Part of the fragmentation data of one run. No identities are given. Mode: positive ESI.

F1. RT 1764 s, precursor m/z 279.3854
149.1147 15
201.1343 13
205.1764 26
215.2553 3
219.1356 100
263.2420 3

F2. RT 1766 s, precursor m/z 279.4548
149.1751 45
159.0546 3
167.0855 2
201.1311 41
205.1338 36
219.1169 100
243.0544 3

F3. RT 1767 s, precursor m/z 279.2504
149.1147 37
201.1175 19
203.2105 2
204.8313 4
205.2333 10
211.0235 2
219.1337 100
260.2108 3

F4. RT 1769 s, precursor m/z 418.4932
119.1412 3
137.1825 100
154.1802 72
180.1929 2
222.2105 6
250.2420 4
345.2420 8
349.3983 5
365.4346 7
369.2754 5
400.3370 3
401.4408 7

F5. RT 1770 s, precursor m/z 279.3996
149.1085 31
201.1338 32
205.1070 12
219.1296 100
223.1480 3
233.1705 3
243.2734 2

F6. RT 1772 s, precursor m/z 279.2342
149.1360 76
172.9921 7
195.2414 5
199.0858 11
201.1385 12
205.1405 25
211.0233 3
214.9609 5
219.1041 100
237.0856 3
243.2109 3
251.2735 7

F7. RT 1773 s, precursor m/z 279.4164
149.1248 40
194.1481 4
194.9919 3
201.1471 17
205.0881 8
206.2108 3
219.1295 100
221.2109 3
222.9295 4
237.2106 5
243.2733 5
262.2106 6

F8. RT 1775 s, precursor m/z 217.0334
148.0845 11
162.1481 19
175.0129 100
185.0226 7
193.0104 47

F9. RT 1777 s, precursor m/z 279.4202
149.1418 43
167.0240 3
173.0852 2
201.1263 33
205.1596 27
211.0545 6
219.1307 100
221.1486 4
233.0391 5
244.3043 4

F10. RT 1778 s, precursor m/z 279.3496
149.1104 27
201.1315 19
205.1259 8
219.1259 100
223.2421 4

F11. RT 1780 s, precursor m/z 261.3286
173.1479 5
197.1792 5
201.1794 10
202.9582 4
214.2732 2
215.1565 52
218.2420 4
219.9591 3
225.2107 12
243.1591 100
244.1795 5
245.0544 2

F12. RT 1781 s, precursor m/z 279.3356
149.0992 28
204.9161 6
205.1830 21
219.1069 100
233.1582 3
261.1618 2

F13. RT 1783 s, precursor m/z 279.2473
149.1160 24
173.1832 5
201.1432 6
205.1470 14
219.1419 100
233.1799 3
261.0856 2

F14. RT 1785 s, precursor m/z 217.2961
143.3035 27
174.0829 12
188.2416 100

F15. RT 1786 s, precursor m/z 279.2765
149.0901 13
201.1023 17
204.8044 4
205.0982 7
219.1327 100

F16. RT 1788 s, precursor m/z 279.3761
149.1255 92
201.1259 28
205.1057 22
215.2106 4
219.1306 100
238.1793 3

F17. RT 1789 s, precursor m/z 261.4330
131.1157 3
134.1171 6
171.1794 12
187.1930 15
199.2106 9
201.1257 20
202.1171 8
215.1485 40
233.1796 10
243.2125 100

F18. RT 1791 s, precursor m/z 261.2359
151.1794 18
167.1455 2
169.1170 9
171.1805 13
185.1162 3
197.1504 32
199.1460 21
201.1270 4
203.0845 6
214.1164 9
215.1842 91
216.1387 13
225.1659 12
243.1270 100

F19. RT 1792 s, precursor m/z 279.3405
149.0823 45
195.1483 5
201.2040 12
205.0607 21
219.1321 100
220.1793 2
250.2420 3
260.1167 2
261.3232 7

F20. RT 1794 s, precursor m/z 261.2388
137.1790 2
161.2106 5
165.1276 6
169.1467 2
173.1527 26
189.1482 9
197.2108 5
199.1511 25
201.1319 28
203.1742 12
215.1580 100
243.1716 58
261.2377 7

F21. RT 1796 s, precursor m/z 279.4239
123.1170 4
149.1405 70
181.2106 5
183.1794 3
191.1795 4
201.1290 18
204.2419 2
204.8388 5
205.1670 18
207.1170 11
219.1140 100
219.2592 8
233.2108 3
237.1794 3
261.1794 6

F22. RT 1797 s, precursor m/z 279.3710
145.0541 3
149.1313 27
190.1795 4
201.0637 12
205.2328 12
219.1530 100

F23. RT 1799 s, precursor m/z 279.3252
149.0901 100
201.1966 7
205.1721 13
219.1370 43
222.2419 7
243.1470 3
261.2832 8

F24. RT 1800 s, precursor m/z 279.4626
149.1077 34
201.0739 15
205.1419 22
219.1205 100
243.1438 2
261.2729 2

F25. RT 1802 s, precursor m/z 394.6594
184.1483 2
198.2417 3
225.2420 3
245.2967 14
261.2612 4
263.3310 9
296.2928 5
348.4112 100
359.4164 4
376.4285 13
377.4607 2

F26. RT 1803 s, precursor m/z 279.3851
149.1314 44
201.1418 11
205.1081 7
219.1342 100
243.1170 3

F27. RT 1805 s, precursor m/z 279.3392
149.1574 66
201.1142 30
205.1577 37
217.2110 7
219.1741 100
261.1483 9

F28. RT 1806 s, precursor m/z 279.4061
137.1483 3
149.1543 26
154.1793 2
167.1794 4
196.1796 2
197.2108 2
201.0639 12
205.0596 17
206.2105 2
219.1189 100
233.1665 6

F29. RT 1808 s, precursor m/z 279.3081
149.1523 30
191.2107 6
201.1738 13
204.2114 2
205.1357 23
219.1290 100
225.1864 6
233.0542 3
260.2113 4
261.1172 2

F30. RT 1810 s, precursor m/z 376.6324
215.8040 35
251.2105 16
279.3041 14
335.2421 100
348.3985 24

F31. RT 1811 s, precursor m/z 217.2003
94.2416 53
175.0857 100

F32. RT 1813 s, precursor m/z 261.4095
111.1470 2
143.1476 6
165.2107 15
171.1789 2
173.0863 3
187.1169 7
189.2407 2
197.1169 5
203.1481 5
215.1250 39
215.2727 7
216.2111 3
219.2146 12
225.1362 6
229.1795 6
233.2417 2
243.1542 100

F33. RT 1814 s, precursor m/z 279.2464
149.0956 39
152.1483 2
173.1113 2
201.1237 13
205.1626 17
219.1072 100
219.2450 9
223.0837 6
261.2419 5

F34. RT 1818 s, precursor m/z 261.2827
163.1783 5
169.0844 3
173.1911 4
197.1431 18
199.2106 8
201.1962 26
203.0856 22
204.2285 8
215.1417 70
217.2416 11
233.2103 3
243.1834 100
244.2395 3

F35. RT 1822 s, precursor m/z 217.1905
91.0857 100
145.3045 97
188.0542 68
198.0856 44

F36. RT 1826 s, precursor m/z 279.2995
134.1792 4
149.1219 34
201.1311 11
205.1064 19
215.1483 3
219.1195 100
223.1827 4
232.9295 2
236.2417 2
251.2419 2

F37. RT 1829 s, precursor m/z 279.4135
149.1452 62
149.9284 8
167.1172 2
185.1478 3
191.0600 19
201.0810 18
205.1552 22
219.1222 100
221.1167 7
223.1480 3
263.2426 7

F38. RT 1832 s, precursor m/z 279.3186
149.1238 43
167.0546 4
173.0229 2
201.1111 18
204.8044 5
205.0655 23
209.1753 4
219.1442 100
225.1171 2
233.2096 7

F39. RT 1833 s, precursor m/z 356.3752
258.1164 7
297.0208 7
297.3073 10
312.0231 27
332.9609 15
338.4031 100

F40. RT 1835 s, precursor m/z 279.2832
149.1356 54
167.0232 3
173.1481 2
201.0709 20
205.1024 15
215.2107 6
219.1682 100
261.2727 2

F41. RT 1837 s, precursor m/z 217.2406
129.1168 48
138.0841 14
157.1156 18
160.2083 8
169.1469 28
170.2222 100
171.2038 98
175.0641 53
176.1072 69
193.0842 45

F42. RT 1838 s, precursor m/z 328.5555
191.0547 3
283.2661 6
311.3810 100

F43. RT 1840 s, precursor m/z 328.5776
311.3806 100

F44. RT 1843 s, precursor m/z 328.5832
283.2049 5
304.1708 2
311.3880 100
312.3028 2

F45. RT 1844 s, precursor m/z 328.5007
133.1480 3
283.2698 3
310.3938 12
311.3741 100
311.5872 9

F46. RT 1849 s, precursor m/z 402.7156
136.1792 23
139.0246 21
141.1784 9
163.1430 22
165.1485 12
206.1787 11
220.2462 100
221.2418 48
234.2420 30
262.2003 19
265.1862 41
276.2078 20
289.1457 4
318.3042 18
324.2734 18
332.2733 38
345.3037 9
346.2812 36
366.2715 5

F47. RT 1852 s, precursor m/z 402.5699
120.0826 6
139.1783 9
164.2107 25
206.2052 100
234.2981 4
247.2909 29
248.1682 41
262.1650 52
263.3290 2
276.2420 14
288.0861 25
311.2733 14
332.3947 18
334.8625 2
343.2095 4
360.3675 17
361.1798 49
366.3601 83
388.1475 20

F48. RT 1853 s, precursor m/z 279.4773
149.1145 37
163.2107 2
193.9912 3
201.1279 14
205.1259 27
219.0928 100
220.0845 3
237.0961 12
237.9296 2
243.1932 3

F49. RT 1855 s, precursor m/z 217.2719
81.1734 12
171.1796 81
175.0542 82
176.0222 100
183.2424 89

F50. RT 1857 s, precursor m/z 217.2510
192.6042 3
193.0541 100

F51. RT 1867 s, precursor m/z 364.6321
168.0545 55
234.9606 59
279.1764 100
329.3044 74
336.2725 15

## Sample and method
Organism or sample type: Chlosyne lacinia
Material: pupae
Method: positive mode, ion trap
Extract: methanol:water 7:3
Study: C.lacinia e T. diversifolia
Tags: LC-MS, Chlosyne lacinia, Tithonia diversifolia
MassIVE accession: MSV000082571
